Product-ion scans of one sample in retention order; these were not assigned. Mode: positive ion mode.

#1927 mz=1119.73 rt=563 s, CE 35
strong (>30%): 884.23

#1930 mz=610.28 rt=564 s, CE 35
strong (>30%): 448.19 397.26
medium (5-30%): 578.31 577.34 449.31 436.11 398.26 368.20 366.21 365.23 236.12 195.10
weak (<5%): 437.14 434.30

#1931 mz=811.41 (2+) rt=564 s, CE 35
strong (>30%): 736.63 680.08
medium (5-30%): 1222.60 1165.55 1164.53 1065.48 802.18 788.17 737.49 728.03 722.76 680.93 666.19
weak (<5%): 1066.54

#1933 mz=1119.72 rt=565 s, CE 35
strong (>30%): 1092.14

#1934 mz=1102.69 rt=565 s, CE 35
strong (>30%): 666.38 665.26
medium (5-30%): 1084.63 1083.54 1044.36 1043.48 970.51 892.42 891.47 648.29 647.26 607.25 486.23 485.29

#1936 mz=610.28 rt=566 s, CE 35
strong (>30%): 448.26 397.26
medium (5-30%): 578.29 577.26 449.21 436.13 398.25 368.22 366.18 365.23 236.18 195.13
weak (<5%): 592.25 434.33

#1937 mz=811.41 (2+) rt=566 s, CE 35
strong (>30%): 736.69 680.49
medium (5-30%): 1222.56 1165.59 1164.54 1066.56 793.30 788.93 788.15 737.53 722.68 679.80 666.58 665.89

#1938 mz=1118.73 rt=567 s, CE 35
strong (>30%): 1100.75

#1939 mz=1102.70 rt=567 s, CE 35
strong (>30%): 666.33 665.24
medium (5-30%): 1084.65 1083.63 1044.46 1043.50 892.25 891.39 648.26 647.23 607.33 486.28 485.29 339.14

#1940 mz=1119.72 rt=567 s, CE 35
strong (>30%): 396.38
medium (5-30%): 910.78 863.29

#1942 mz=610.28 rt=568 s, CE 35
strong (>30%): 448.27 398.27 397.28
medium (5-30%): 578.33 577.31 449.36 436.14 368.25 366.21 365.20 236.23 195.12
weak (<5%): 437.13 369.24

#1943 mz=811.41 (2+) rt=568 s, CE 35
strong (>30%): 736.65 680.09
medium (5-30%): 1221.52 1165.60 1164.59 1065.51 793.69 788.67 787.85 737.47 727.86 722.57 680.92 666.14

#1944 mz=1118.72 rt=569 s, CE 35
strong (>30%): 1004.47 608.93

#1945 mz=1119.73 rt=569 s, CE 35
strong (>30%): 1061.72

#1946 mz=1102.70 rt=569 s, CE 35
strong (>30%): 1084.65 666.38 665.27
medium (5-30%): 1083.56 1044.51 1043.32 892.30 834.14 648.22 647.27 607.21 486.27 485.32 391.24

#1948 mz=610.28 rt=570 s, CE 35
strong (>30%): 448.20 397.27
medium (5-30%): 578.31 577.30 449.18 436.12 398.25 368.18 366.34 365.27 236.15 195.14
weak (<5%): 592.25 437.20

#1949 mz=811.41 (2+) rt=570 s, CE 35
strong (>30%): 736.71 680.16
medium (5-30%): 1221.59 1165.60 1164.55 1066.45 1065.50 801.71 793.17 788.24 737.54 722.75 681.02 666.13

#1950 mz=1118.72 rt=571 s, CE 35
strong (>30%): 1091.60 536.29

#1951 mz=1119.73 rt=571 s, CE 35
strong (>30%): 1048.65 811.43
medium (5-30%): 876.78 610.31

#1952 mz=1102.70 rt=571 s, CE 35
strong (>30%): 1084.64 666.38 665.33
medium (5-30%): 1083.67 1044.46 1043.38 892.50 891.44 648.33 647.27 607.26 486.31 485.26 339.29

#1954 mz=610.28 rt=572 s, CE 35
strong (>30%): 449.23 448.24 398.24 397.23
medium (5-30%): 578.27 577.28 436.15 368.14 366.23 365.34 236.14 195.10
weak (<5%): 592.15 174.21

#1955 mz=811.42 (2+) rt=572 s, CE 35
strong (>30%): 736.65 680.11
medium (5-30%): 1165.61 1164.57 1066.51 1065.53 793.22 788.50 787.89 737.53 722.99 722.31 681.02 666.07

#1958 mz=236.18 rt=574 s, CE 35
strong (>30%): 87.15 86.11
weak (<5%): 166.27

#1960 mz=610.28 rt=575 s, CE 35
strong (>30%): 448.20 397.29
medium (5-30%): 578.29 577.27 449.24 436.16 398.27 368.23 366.23 365.25 236.18 195.17
weak (<5%): 437.19 369.29

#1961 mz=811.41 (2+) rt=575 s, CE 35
strong (>30%): 736.66 680.14
medium (5-30%): 1221.66 1165.55 1164.56 1066.49 1065.47 793.24 788.66 787.99 737.44 722.66 680.96 666.12

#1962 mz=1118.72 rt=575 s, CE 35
strong (>30%): 1100.98 895.45 601.36
medium (5-30%): 850.65

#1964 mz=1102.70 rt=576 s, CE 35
strong (>30%): 1084.61 666.36 665.29
medium (5-30%): 1083.53 1044.47 1043.42 892.43 891.31 746.30 648.33 647.20 607.19 486.32 485.33

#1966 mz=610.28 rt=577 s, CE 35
strong (>30%): 448.22 397.28
medium (5-30%): 578.42 577.26 449.20 436.17 398.25 368.23 365.20 236.28 195.09
weak (<5%): 592.37 437.11 366.23

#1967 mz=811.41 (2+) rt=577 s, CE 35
strong (>30%): 736.65 680.09
medium (5-30%): 1222.59 1165.61 1164.62 1066.48 1065.48 793.25 788.51 787.85 737.54 722.61 680.96 666.56

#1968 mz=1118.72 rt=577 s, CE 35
strong (>30%): 1060.23

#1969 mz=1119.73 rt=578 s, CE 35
strong (>30%): 1091.46 1087.47 887.92

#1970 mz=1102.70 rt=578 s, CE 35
strong (>30%): 1084.57 666.38 665.29
medium (5-30%): 1083.49 1044.41 989.57 893.47 892.54 648.32 647.35 608.33 607.22 486.33 485.30

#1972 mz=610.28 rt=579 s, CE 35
strong (>30%): 448.20 397.27
medium (5-30%): 578.35 577.29 449.24 436.19 398.27 368.18 366.24 365.26 236.17 195.07
weak (<5%): 592.22 434.24

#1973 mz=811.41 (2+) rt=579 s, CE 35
strong (>30%): 736.65 680.53
medium (5-30%): 1222.56 1221.61 1165.52 1164.52 1066.56 1065.52 793.60 788.23 737.54 722.68 679.83 666.14

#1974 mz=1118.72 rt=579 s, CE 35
strong (>30%): 839.37 392.18

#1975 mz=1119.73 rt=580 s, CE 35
strong (>30%): 963.48 624.14

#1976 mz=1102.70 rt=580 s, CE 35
strong (>30%): 666.36 665.28
medium (5-30%): 1084.61 1083.66 1044.50 1043.44 892.42 648.32 647.25 607.32 504.37 486.26 485.36 339.23

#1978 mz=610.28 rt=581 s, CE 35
strong (>30%): 448.19 398.25 397.25
medium (5-30%): 578.25 577.24 449.25 436.24 368.19 366.17 365.22 236.27 195.21
weak (<5%): 592.24 437.21

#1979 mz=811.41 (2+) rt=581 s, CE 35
strong (>30%): 736.66 680.51
medium (5-30%): 1222.59 1221.55 1165.56 1164.57 1065.53 793.20 789.01 788.15 737.53 722.64 679.84 666.13

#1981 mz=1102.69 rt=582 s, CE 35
strong (>30%): 1084.65 666.34 665.30
medium (5-30%): 1083.57 1044.51 1043.36 971.49 892.50 648.25 647.28 487.23 486.37 485.36 339.15

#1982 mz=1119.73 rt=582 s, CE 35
strong (>30%): 1076.56

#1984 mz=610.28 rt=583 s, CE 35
strong (>30%): 448.22 398.24 397.22
medium (5-30%): 578.39 577.27 449.26 436.19 368.21 365.20 236.09 195.11
weak (<5%): 592.23 437.26 366.21

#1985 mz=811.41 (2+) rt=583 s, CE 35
strong (>30%): 736.66 680.09
medium (5-30%): 1222.60 1221.62 1165.61 1164.55 1065.52 793.37 788.16 737.47 723.10 680.99 666.54 665.84

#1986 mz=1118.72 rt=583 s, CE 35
strong (>30%): 1097.97

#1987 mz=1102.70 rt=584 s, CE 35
strong (>30%): 1084.73 666.35 665.25
medium (5-30%): 1083.54 1044.52 1043.44 971.58 892.43 648.43 647.18 607.34 486.29 485.33 339.15

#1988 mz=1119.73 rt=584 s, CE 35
strong (>30%): 1073.52 1032.01 575.86

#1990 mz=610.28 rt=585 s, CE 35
strong (>30%): 448.24 397.29
medium (5-30%): 578.29 577.28 449.26 436.08 398.27 368.30 366.25 365.22 236.17 195.18
weak (<5%): 592.32 437.24

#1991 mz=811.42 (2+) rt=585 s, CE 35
strong (>30%): 737.01 736.32 680.50
medium (5-30%): 1222.57 1165.58 1164.55 1066.60 1065.55 794.04 793.32 788.14 722.72 679.74 666.10

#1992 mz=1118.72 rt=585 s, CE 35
strong (>30%): 926.01

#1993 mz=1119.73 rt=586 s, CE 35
strong (>30%): 1101.40
medium (5-30%): 960.77

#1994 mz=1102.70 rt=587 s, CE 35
strong (>30%): 1084.72 666.27 665.26 648.27
medium (5-30%): 1083.94 1044.57 1043.67 971.49 892.45 647.30 607.36 486.30 485.39 339.22

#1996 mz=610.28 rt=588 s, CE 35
strong (>30%): 448.23 397.23
medium (5-30%): 578.37 577.27 449.20 436.18 398.21 368.09 366.29 365.25 236.19 195.13
weak (<5%): 592.33 369.20

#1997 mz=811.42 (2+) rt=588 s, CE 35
strong (>30%): 737.03 736.35 680.53 679.82
medium (5-30%): 1221.56 1165.58 1164.48 1065.47 801.75 793.13 789.02 788.15 722.68 666.13

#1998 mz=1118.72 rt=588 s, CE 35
strong (>30%): 805.79

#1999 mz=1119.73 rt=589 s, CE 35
strong (>30%): 1091.81 1075.19 669.12

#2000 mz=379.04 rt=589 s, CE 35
strong (>30%): 310.97 310.00

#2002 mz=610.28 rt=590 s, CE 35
strong (>30%): 448.18 398.27 397.24
medium (5-30%): 578.36 577.31 449.22 436.13 368.20 366.26 365.19 236.22 195.09
weak (<5%): 592.25 437.26

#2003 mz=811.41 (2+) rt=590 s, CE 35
strong (>30%): 736.63 680.12
medium (5-30%): 1221.60 1165.57 1164.55 1065.48 793.61 788.18 737.45 722.71 680.97 666.12
weak (<5%): 801.76 789.02

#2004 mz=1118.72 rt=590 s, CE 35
strong (>30%): 1073.55 667.16 609.38

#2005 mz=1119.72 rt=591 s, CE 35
strong (>30%): 948.43 799.46

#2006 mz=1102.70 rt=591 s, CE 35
strong (>30%): 1084.64 666.34 665.29 647.28
medium (5-30%): 1083.61 1044.50 1043.50 970.53 892.55 891.68 648.35 607.28 486.25 485.31

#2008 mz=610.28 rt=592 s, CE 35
strong (>30%): 448.19 397.26
medium (5-30%): 578.31 577.29 449.19 436.12 398.27 368.20 365.27 236.17 195.11
weak (<5%): 592.23 437.26 366.32

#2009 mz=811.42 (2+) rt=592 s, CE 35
strong (>30%): 736.69 680.13
medium (5-30%): 1222.61 1166.51 1165.55 1164.52 1065.53 793.43 789.08 788.26 737.47 723.01 681.04 666.17

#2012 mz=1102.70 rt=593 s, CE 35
strong (>30%): 1084.57 666.30 665.32
medium (5-30%): 1083.58 1044.40 1043.62 971.32 892.39 648.33 647.31 607.32 486.21 485.29 339.14

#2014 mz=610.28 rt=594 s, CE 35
strong (>30%): 448.24 397.24
medium (5-30%): 578.32 577.31 449.21 436.17 398.29 368.15 365.23 236.12 195.07
weak (<5%): 592.31 369.27 366.33

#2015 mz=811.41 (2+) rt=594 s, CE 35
strong (>30%): 788.19 737.01 736.33 680.15
medium (5-30%): 1221.69 1165.53 1164.62 1066.54 1065.54 801.98 793.60 722.69 681.08 666.16

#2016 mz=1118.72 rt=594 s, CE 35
strong (>30%): 761.99 664.33

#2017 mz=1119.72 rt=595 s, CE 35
strong (>30%): 1089.88 964.65 911.81 742.36

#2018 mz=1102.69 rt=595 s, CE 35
strong (>30%): 666.38 665.22 647.29
medium (5-30%): 1084.72 1083.74 1044.40 1043.51 970.53 892.43 891.27 648.42 607.28 486.29 485.27

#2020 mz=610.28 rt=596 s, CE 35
strong (>30%): 448.18 397.24
medium (5-30%): 578.26 577.34 449.30 436.22 398.28 368.23 365.19 236.15 195.18
weak (<5%): 592.15 434.28 366.21

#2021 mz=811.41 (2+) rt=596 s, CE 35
strong (>30%): 736.63
medium (5-30%): 1221.59 1165.58 1164.55 1065.46 801.71 793.22 788.98 788.17 737.44 723.07 680.47 679.82 666.15

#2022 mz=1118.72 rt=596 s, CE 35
strong (>30%): 760.31

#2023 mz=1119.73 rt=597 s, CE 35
strong (>30%): 1100.94 1091.34

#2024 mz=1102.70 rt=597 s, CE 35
strong (>30%): 1084.49 666.30 665.26
medium (5-30%): 1083.44 1044.47 1043.43 892.55 891.67 648.33 647.32 504.20 486.30 485.27 339.23

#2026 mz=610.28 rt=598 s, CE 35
strong (>30%): 448.23 397.25
medium (5-30%): 578.35 577.28 449.23 436.13 398.24 368.18 365.21 236.22 195.13
weak (<5%): 592.37 434.19 366.27

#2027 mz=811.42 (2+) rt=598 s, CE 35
strong (>30%): 737.04 736.43 680.10
medium (5-30%): 1222.59 1221.55 1165.50 1164.52 1065.55 793.21 788.53 787.81 722.70 681.01 666.11

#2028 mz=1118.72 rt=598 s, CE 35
strong (>30%): 1101.03

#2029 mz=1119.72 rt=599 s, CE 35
strong (>30%): 887.56

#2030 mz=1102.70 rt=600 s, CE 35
strong (>30%): 1084.61 666.35 665.25
medium (5-30%): 1083.52 1044.45 1043.41 971.41 892.46 648.26 647.27 607.21 486.38 485.31 339.18

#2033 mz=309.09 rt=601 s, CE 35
strong (>30%): 180.09 179.07
medium (5-30%): 291.16 234.09 233.07 163.02 162.04
weak (<5%): 292.20 273.00 145.11 144.04

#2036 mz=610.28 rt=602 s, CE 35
strong (>30%): 448.19 397.27
medium (5-30%): 578.37 577.33 449.24 436.18 398.30 368.24 365.25 236.18 195.14
weak (<5%): 437.29 366.24 224.26

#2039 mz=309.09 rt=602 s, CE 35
strong (>30%): 180.18 179.09
medium (5-30%): 291.14 234.06 233.19 163.10 162.04
weak (<5%): 292.25 290.40 273.07 145.00 144.02 116.13

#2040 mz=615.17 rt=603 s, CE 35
strong (>30%): 449.31 308.18
medium (5-30%): 597.33 540.58 485.19 450.88 450.19 448.34 401.76 361.92 357.26 356.20 352.88 179.24

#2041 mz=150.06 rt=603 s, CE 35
strong (>30%): 133.05 104.07

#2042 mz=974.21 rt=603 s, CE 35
strong (>30%): 308.21
medium (5-30%): 614.87 614.25

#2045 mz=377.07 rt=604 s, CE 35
strong (>30%): 308.96 308.07

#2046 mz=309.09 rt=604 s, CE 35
strong (>30%): 180.06 179.08 162.07
medium (5-30%): 291.12 234.07 233.07 163.13
weak (<5%): 292.18 281.16 145.11 144.08 116.10

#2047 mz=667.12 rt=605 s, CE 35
strong (>30%): 649.27 648.34 622.15 617.58 607.29 595.22 587.35 545.12 526.09 459.61 425.26 339.15 311.29 210.16

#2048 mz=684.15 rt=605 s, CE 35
strong (>30%): 665.92 629.53 563.98 475.26 429.22
medium (5-30%): 665.31 639.76 609.52 554.39 442.04 378.96 358.27 355.22 287.86

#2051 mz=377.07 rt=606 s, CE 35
strong (>30%): 308.97 308.08

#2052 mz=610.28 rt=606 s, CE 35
strong (>30%): 448.21 397.26
medium (5-30%): 578.39 577.29 449.27 436.20 398.29 368.17 365.26 236.29 195.15
weak (<5%): 592.20 437.29 366.21

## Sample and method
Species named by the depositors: Brassica oleracea var. capitata
MS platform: LTQ-FT (Thermo Fisher Scientific)
Sample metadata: treatment: 0t compost; cultivar: YR Seisyun; organism: Brassica oleracea var. capitata
Study: Effect of compost for cabbage metabolites
